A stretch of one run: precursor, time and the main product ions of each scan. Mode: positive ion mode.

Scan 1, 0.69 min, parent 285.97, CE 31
S >25%:
268.09

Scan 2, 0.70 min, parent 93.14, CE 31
S >25%:
75.19
M 5-25%:
57.11

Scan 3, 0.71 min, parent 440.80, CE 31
S >25%:
260.96 278.79 324.97 422.91
M 5-25%:
342.89 422.27
W <5%:
224.92 341.88 386.88

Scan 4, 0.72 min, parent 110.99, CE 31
S >25%:
69.14 82.23 83.15 93.15
M 5-25%:
57.10 67.24 68.22 81.33 84.05 92.27 101.19 103.20 111.17
W <5%:
55.19 91.23

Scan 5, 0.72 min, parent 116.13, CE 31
S >25%:
70.12

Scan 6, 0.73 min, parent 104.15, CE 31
S >25%:
86.12
M 5-25%:
58.13

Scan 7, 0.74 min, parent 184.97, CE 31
S >25%:
86.17 93.12 110.09 139.12 156.06 166.09 167.07
M 5-25%:
125.14 138.07 140.16 149.12 157.08
W <5%:
60.14 75.05 85.32 87.21 97.18 109.13 111.07 114.12 126.17 127.12 140.97 141.99 143.10 152.39 153.21 168.07

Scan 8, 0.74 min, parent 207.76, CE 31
S >25%:
88.06 109.14 189.20 190.08
M 5-25%:
103.17 105.17 123.10 133.17 134.08 151.20 160.98 162.13 164.21 172.02 179.04 180.10 188.52 190.99
W <5%:
104.09 116.18 131.15 145.11 149.24 159.18 163.30 171.26 175.12 208.10

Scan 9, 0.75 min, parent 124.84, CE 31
S >25%:
67.96 81.11 82.17 96.14 97.20 105.99 107.10 125.11
M 5-25%:
57.15 58.19 69.12 79.00 80.32 83.77 98.22 108.08 109.17
W <5%:
59.23 62.26 72.16 93.00 95.07

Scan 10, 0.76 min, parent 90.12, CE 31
S >25%:
72.18
M 5-25%:
62.18 73.16

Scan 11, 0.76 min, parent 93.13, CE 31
S >25%:
75.05
M 5-25%:
57.13

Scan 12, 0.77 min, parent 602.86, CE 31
S >25%:
325.00 422.89 486.74
M 5-25%:
261.01 324.36 342.75 440.77 485.77 503.70 504.72 584.99
W <5%:
278.91 341.76 584.30

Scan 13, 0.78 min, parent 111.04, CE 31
S >25%:
69.15 82.06 83.19 93.11 101.14
M 5-25%:
55.12 67.16 68.26 94.17 95.22 111.24
W <5%:
57.14 65.12 84.27 92.10

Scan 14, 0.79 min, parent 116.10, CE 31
S >25%:
70.11

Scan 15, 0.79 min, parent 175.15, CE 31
S >25%:
112.07 129.02
M 5-25%:
157.10
W <5%:
70.20 115.12 116.16 130.12 139.98 158.18

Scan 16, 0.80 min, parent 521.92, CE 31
S >25%:
324.87 486.71
M 5-25%:
342.72 485.71 504.20 504.88
W <5%:
288.80

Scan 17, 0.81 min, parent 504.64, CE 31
S >25%:
324.90 372.20 406.08 411.83 444.82 486.53 487.21
M 5-25%:
180.32 248.14 258.15 270.95 282.91 288.73 321.99 336.29 341.75 342.73 359.56 379.51 386.19 390.21 391.81 403.99 406.80 414.75 427.86 460.04 488.00

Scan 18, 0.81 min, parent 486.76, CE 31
S >25%:
163.04 324.89
M 5-25%:
147.38 184.10 236.28 265.20 271.05 306.02 350.48 365.02 392.21 396.02 405.92 466.80 468.22 469.26
W <5%:
162.43 233.06 253.97 257.44 269.95 288.73 396.84 415.49 470.01

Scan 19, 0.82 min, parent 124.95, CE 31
S >25%:
97.14 107.07
M 5-25%:
68.16 69.20 79.08 80.67 81.31 82.22 83.13 84.12 96.20 106.10 108.11 125.15
W <5%:
57.18 67.23 95.10 98.08

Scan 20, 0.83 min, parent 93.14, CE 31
S >25%:
75.19
M 5-25%:
57.10

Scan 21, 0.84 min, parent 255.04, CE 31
S >25%:
123.08

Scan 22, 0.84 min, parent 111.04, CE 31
S >25%:
69.21 83.20 93.07
M 5-25%:
55.22 57.27 67.19 68.21 82.54 111.04
W <5%:
81.26 84.05 90.91 94.08 103.21

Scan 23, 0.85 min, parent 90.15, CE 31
S >25%:
62.10 72.05
M 5-25%:
61.36
W <5%:
73.24

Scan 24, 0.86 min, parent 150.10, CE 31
S >25%:
103.01 121.28 123.15 131.08 132.05 133.15 150.07
M 5-25%:
74.16 93.79 100.18 104.21 105.15 109.11 122.01 130.45
W <5%:
86.09 88.00 90.19 99.11 107.16 108.35 117.19 118.19 134.14

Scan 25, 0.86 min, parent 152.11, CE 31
S >25%:
107.08 109.17 123.12 135.00
M 5-25%:
93.11 108.12 110.18 121.08 124.14 133.12 134.26
W <5%:
59.13 89.15 95.06 104.93 125.15

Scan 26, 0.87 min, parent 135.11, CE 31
S >25%:
88.15 89.08 106.93
M 5-25%:
93.19 116.24 117.06
W <5%:
73.13 102.16 117.97

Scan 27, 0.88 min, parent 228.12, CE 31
S >25%:
156.10 182.10 210.04
M 5-25%:
110.21
W <5%:
157.18 183.11 211.13

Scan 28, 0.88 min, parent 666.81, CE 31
S >25%:
386.24 499.39 549.92 567.90 568.96 577.51 645.75 647.28 648.58 649.29
M 5-25%:
324.58 333.03 433.19 486.38 509.01 523.88 532.98 567.19 631.72 633.90 636.20 637.34 650.13

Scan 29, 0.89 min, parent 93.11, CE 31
S >25%:
75.22
M 5-25%:
57.12

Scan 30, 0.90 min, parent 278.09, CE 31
S >25%:
260.13

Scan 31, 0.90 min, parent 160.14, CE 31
S >25%:
60.12 101.04
M 5-25%:
83.03
W <5%:
55.20 102.15

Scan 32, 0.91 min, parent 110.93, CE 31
S >25%:
69.14 83.09 93.10
M 5-25%:
54.62 67.15 68.17 82.07 89.23 94.05 111.07
W <5%:
55.29 95.13

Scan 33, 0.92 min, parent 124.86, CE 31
S >25%:
81.18 97.09 107.15
M 5-25%:
57.14 67.47 68.17 69.12 79.04 82.16 83.16 96.09 106.04 108.06 125.00
W <5%:
78.37 80.19 84.13

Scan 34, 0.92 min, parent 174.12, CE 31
S >25%:
114.09
M 5-25%:
70.13 155.81
W <5%:
112.13 155.06

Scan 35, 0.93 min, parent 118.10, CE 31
S >25%:
72.11

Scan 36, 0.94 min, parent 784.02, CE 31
S >25%:
324.91 486.65
M 5-25%:
288.91 485.71 504.59 648.71 666.74
W <5%:
271.02 342.87

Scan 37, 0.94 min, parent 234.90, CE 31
S >25%:
118.09
M 5-25%:
216.94
W <5%:
72.17

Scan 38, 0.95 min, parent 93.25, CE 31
S >25%:
57.20 75.09
M 5-25%:
77.14

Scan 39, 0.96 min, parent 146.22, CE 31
S >25%:
86.09 87.10 104.08 128.09 129.03
M 5-25%:
60.11 127.08
W <5%:
88.17 105.09 130.03

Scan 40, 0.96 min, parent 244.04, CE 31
S >25%:
112.18

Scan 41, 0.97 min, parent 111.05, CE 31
S >25%:
68.19 83.27 84.31 94.27
M 5-25%:
67.07 87.24 95.10

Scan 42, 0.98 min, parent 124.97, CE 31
S >25%:
82.10 96.03 97.08 106.16 107.21
M 5-25%:
68.20 69.15 80.27 81.20 83.20 84.08 98.13 108.19 109.26 125.17
W <5%:
55.18 57.37 58.39 62.02 67.01 70.05 89.03 93.04 94.65 95.25 99.03

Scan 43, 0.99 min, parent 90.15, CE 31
S >25%:
72.08
M 5-25%:
60.36 61.59 62.25
W <5%:
73.15 90.15

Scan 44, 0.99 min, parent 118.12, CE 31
S >25%:
72.13

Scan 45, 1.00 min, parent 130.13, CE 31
S >25%:
84.11 112.02

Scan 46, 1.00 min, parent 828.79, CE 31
S >25%:
485.96 648.61 737.26 802.30 810.81
M 5-25%:
300.21 486.98

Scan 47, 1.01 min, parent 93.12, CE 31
S >25%:
75.18
M 5-25%:
57.10

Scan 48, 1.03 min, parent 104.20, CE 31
S >25%:
62.12 86.11
M 5-25%:
87.17

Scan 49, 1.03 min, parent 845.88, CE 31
S >25%:
324.65 648.60 666.72 668.99 690.64 787.35 810.81 827.52
M 5-25%:
485.08 486.20 503.65 684.16 786.30 815.72 826.13 826.85

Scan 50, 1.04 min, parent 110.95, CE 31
S >25%:
69.22 83.14 93.18
M 5-25%:
55.12 67.12 68.14 82.42 84.14 92.57 102.21 111.16
W <5%:
79.45 95.27

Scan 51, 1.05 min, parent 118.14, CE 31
S >25%:
72.14

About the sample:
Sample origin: Rattus norvegicus
MS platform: Thermo Q Exactive Orbitrap
Material: brain tissue
Method: positive mode, reversed phase C18-PFP
Sample: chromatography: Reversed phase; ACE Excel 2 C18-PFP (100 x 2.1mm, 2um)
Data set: Cocaine administration and withdrawal
Accession: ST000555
